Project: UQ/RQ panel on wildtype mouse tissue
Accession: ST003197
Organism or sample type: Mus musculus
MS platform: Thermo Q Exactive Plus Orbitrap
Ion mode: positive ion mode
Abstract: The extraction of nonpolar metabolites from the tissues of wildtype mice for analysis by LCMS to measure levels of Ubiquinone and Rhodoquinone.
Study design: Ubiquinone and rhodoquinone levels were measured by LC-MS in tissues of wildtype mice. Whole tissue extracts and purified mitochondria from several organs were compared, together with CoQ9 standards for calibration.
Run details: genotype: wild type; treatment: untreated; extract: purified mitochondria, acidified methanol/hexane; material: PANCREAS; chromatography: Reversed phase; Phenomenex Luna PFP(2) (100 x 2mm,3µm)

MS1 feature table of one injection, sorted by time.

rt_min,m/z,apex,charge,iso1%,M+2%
3.94,859.731,3.8e4,-,-,-
3.94,881.511,3.4e4,-,-,-
3.94,920.695,3.0e4,-,-,-
3.94,704.534,2.9e4,-,-,-
3.94,760.287,2.4e4,-,-,-
3.94,764.755,2.2e4,-,-,-
3.95,894.703,4.7e4,-,-,-
3.95,798.549,4.1e4,-,-,-
3.95,854.575,3.6e4,-,-,-
3.95,623.502,2.5e4,-,-,-
3.95,910.762,2.2e4,-,-,-
3.96,731.595,7.3e4,-,-,-
3.96,820.599,4.0e4,-,-,-
3.96,777.614,2.9e4,-,-,-
3.96,701.567,2.1e4,-,-,-
3.97,758.219,5.6e4,-,-,-
3.97,890.594,4.0e4,-,-,-
3.97,941.780,3.3e4,-,-,-
3.97,850.545,3.1e4,-,-,-
3.97,868.668,2.9e4,-,-,-
3.97,717.553,2.6e4,-,-,-
3.98,753.564,6.5e4,-,-,-
3.99,718.567,6.2e4,-,-,-
3.99,733.565,6.2e4,-,-,-
3.99,758.235,5.8e4,-,-,-
3.99,895.695,3.2e4,-,-,-
3.99,954.775,2.9e4,-,-,-
3.99,873.716,2.5e4,-,-,-
4.00,803.640,7.5e4,-,-,-
4.00,797.596,7.5e4,-,-,-
4.00,976.776,7.4e4,1,55,74
4.00,953.778,7.4e4,1,35,-
4.00,728.567,6.4e4,1,49,-
4.00,940.781,6.1e4,-,-,-
4.00,887.756,5.2e4,-,-,-
4.00,915.760,5.1e4,-,-,-
4.00,798.622,4.4e4,-,-,-
4.00,679.477,4.2e4,-,-,-
4.00,860.529,3.9e4,-,-,-
4.00,929.767,3.7e4,-,-,-
4.00,912.759,3.3e4,1,83,-
4.00,801.682,3.2e4,-,-,-
4.00,801.549,2.3e4,-,-,-
4.01,892.659,3.6e4,-,-,-
4.01,724.528,3.6e4,-,-,-
4.01,888.745,2.7e4,-,-,-
4.02,754.555,4.0e4,1,41,-
4.02,704.546,3.8e4,-,-,-
4.02,647.361,2.4e4,-,-,-
4.02,615.474,2.4e4,-,-,-
4.02,687.535,2.4e4,-,-,-
4.02,884.569,2.2e4,-,-,-
4.03,776.567,7.9e4,1,58,59
4.03,886.568,2.5e4,-,-,-
4.04,854.588,4.3e4,-,-,-
4.04,696.523,2.8e4,-,-,-
4.05,725.518,2.8e4,-,-,-
4.05,667.476,2.6e4,-,-,-
4.06,751.553,4.8e4,-,-,-
4.06,820.619,3.3e4,-,-,-
4.06,682.501,2.5e4,-,-,-
4.07,642.522,7.8e4,-,-,-
4.07,938.453,3.0e4,-,-,-
4.07,636.477,2.9e4,-,-,-
4.07,640.552,2.7e4,-,-,-
4.07,623.955,2.2e4,-,-,-
4.08,750.533,3.4e4,-,-,-
4.08,862.660,3.2e4,-,-,-
4.08,604.375,2.5e4,-,-,-
4.09,710.488,2.4e4,-,-,-
4.11,665.465,6.8e4,1,31,33
4.11,776.585,6.1e4,-,-,-
4.11,723.511,4.9e4,-,-,-
4.11,703.544,4.3e4,-,-,-
4.11,607.472,2.9e4,-,-,-
4.11,637.475,2.8e4,-,-,-
4.11,749.522,2.4e4,-,-,-
4.12,635.472,7.6e4,-,-,-
4.12,715.522,3.5e4,-,-,-
4.12,623.451,3.1e4,-,-,-
4.12,617.468,2.8e4,-,-,-
4.12,908.533,2.8e4,-,-,-
4.13,658.507,7.5e4,-,-,-
4.13,621.442,6.0e4,1,32,-
4.13,615.470,5.3e4,-,-,-
4.13,723.523,5.3e4,-,-,-
4.13,773.437,5.0e4,-,-,-
4.13,601.451,4.8e4,-,-,-
4.13,804.612,4.7e4,-,-,-
4.13,654.531,3.9e4,-,-,-
4.13,964.728,3.7e4,1,58,-
4.13,646.469,3.1e4,-,-,-
4.13,864.666,3.0e4,-,-,-
4.13,618.423,2.7e4,-,-,-
4.13,601.943,2.5e4,-,-,-
4.13,886.604,2.1e4,-,-,-
4.14,878.498,6.2e4,-,-,-
4.14,674.508,4.2e4,-,-,-
4.14,630.460,3.3e4,-,-,-
4.14,760.227,3.2e4,-,-,-
4.14,638.656,2.7e4,1,36,-
4.14,650.490,2.3e4,-,-,-
4.15,696.515,3.8e4,-,-,-
4.15,846.640,3.2e4,-,-,-
4.15,623.460,2.7e4,-,-,-
4.15,831.617,2.5e4,-,-,-
4.16,660.490,5.7e4,-,-,-
4.16,876.667,5.4e4,1,48,-
4.16,629.512,5.1e4,-,-,-
4.16,645.496,4.6e4,-,-,-
4.16,846.626,3.6e4,-,-,-
4.16,659.506,3.5e4,-,-,-
4.16,795.441,2.9e4,-,-,-
4.16,686.210,2.7e4,-,-,-
4.16,638.536,2.7e4,-,-,-
4.17,616.467,7.2e4,-,-,-
4.17,832.637,6.6e4,-,-,-
4.17,606.473,6.6e4,2,59,-
4.17,723.046,6.2e4,-,-,-
4.17,728.596,6.1e4,-,-,-
4.17,920.700,5.2e4,-,-,-
4.17,731.569,4.4e4,-,-,-
4.17,626.497,4.1e4,-,-,-
4.17,704.520,4.0e4,-,-,-
4.17,770.591,3.8e4,-,-,-
4.17,824.602,3.0e4,-,-,-
4.17,805.607,2.3e4,-,-,-
4.18,678.003,7.7e4,-,-,-
4.18,649.486,6.9e4,-,-,-
4.18,656.535,6.8e4,-,-,-
4.18,601.463,6.2e4,-,-,-
4.18,689.514,5.8e4,-,-,-
4.18,698.534,5.5e4,-,-,-
4.18,694.027,5.5e4,-,-,-
4.18,684.555,4.1e4,-,-,-
4.18,608.477,3.8e4,-,-,-
4.18,817.621,3.4e4,-,-,-
4.18,693.450,3.2e4,-,-,-
4.18,609.480,2.9e4,-,-,-
4.18,697.511,2.7e4,-,-,-
4.18,771.582,2.5e4,-,-,-
4.18,653.482,2.5e4,-,-,-
4.18,685.511,2.4e4,-,-,-
4.18,828.608,2.2e4,-,-,-
4.18,954.700,2.2e4,-,-,-
4.18,641.471,2.2e4,-,-,-
4.18,708.029,2.2e4,-,-,-
4.19,752.065,5.6e4,-,-,-
4.19,665.007,5.4e4,1,24,-
4.19,670.511,4.7e4,-,-,-
4.19,698.542,4.6e4,-,-,-
4.19,904.709,4.5e4,-,-,-
4.19,839.130,4.4e4,1,35,-
4.19,810.111,4.4e4,-,-,-
4.19,823.614,4.4e4,-,-,-
4.19,742.570,4.3e4,-,-,-
4.19,800.574,3.6e4,-,-,-
4.19,834.622,3.2e4,-,-,-
4.19,726.574,3.1e4,-,-,-
4.19,894.676,2.7e4,-,-,-
4.19,888.635,2.6e4,-,-,-
4.19,669.418,2.5e4,-,-,-
4.19,643.360,2.3e4,-,-,-
4.19,605.474,2.3e4,-,-,-
4.19,914.631,2.1e4,-,-,-
4.20,619.458,7.9e4,2,59,-
4.20,662.514,7.4e4,-,-,-
4.20,640.543,4.9e4,-,-,-
4.20,740.554,3.3e4,-,-,-
4.20,743.561,3.3e4,-,-,-
4.20,669.408,2.9e4,-,-,-
4.20,630.472,2.9e4,-,-,-
4.20,827.589,2.5e4,-,-,-
4.20,895.699,2.3e4,-,-,-
4.20,969.679,2.2e4,-,-,-
4.20,818.470,2.1e4,-,-,-
4.21,610.500,4.3e4,-,-,-
4.21,820.618,3.5e4,-,-,-
4.21,671.505,3.2e4,-,-,-
4.21,655.491,2.6e4,-,-,-
4.21,910.679,2.4e4,-,-,-
4.21,797.625,2.2e4,-,-,-
4.22,631.471,2.7e4,-,-,-
4.22,666.563,2.3e4,-,-,-
4.23,730.555,6.1e4,-,-,-
4.23,781.596,4.3e4,-,-,-
4.23,643.368,3.0e4,-,-,-
4.23,897.163,2.7e4,-,-,-
4.23,992.749,2.4e4,-,-,-
4.24,736.045,7.6e4,2,115,-
4.24,665.454,7.3e4,-,-,-
4.24,692.529,4.3e4,-,-,-
4.24,733.566,3.2e4,-,-,-
4.24,613.510,3.1e4,-,-,-
4.24,834.606,3.0e4,-,-,-
4.24,654.342,2.6e4,-,-,-
4.24,755.550,2.6e4,-,-,-
4.24,861.499,2.5e4,-,-,-
4.24,615.592,2.4e4,-,-,-
4.25,693.542,7.9e4,-,-,-
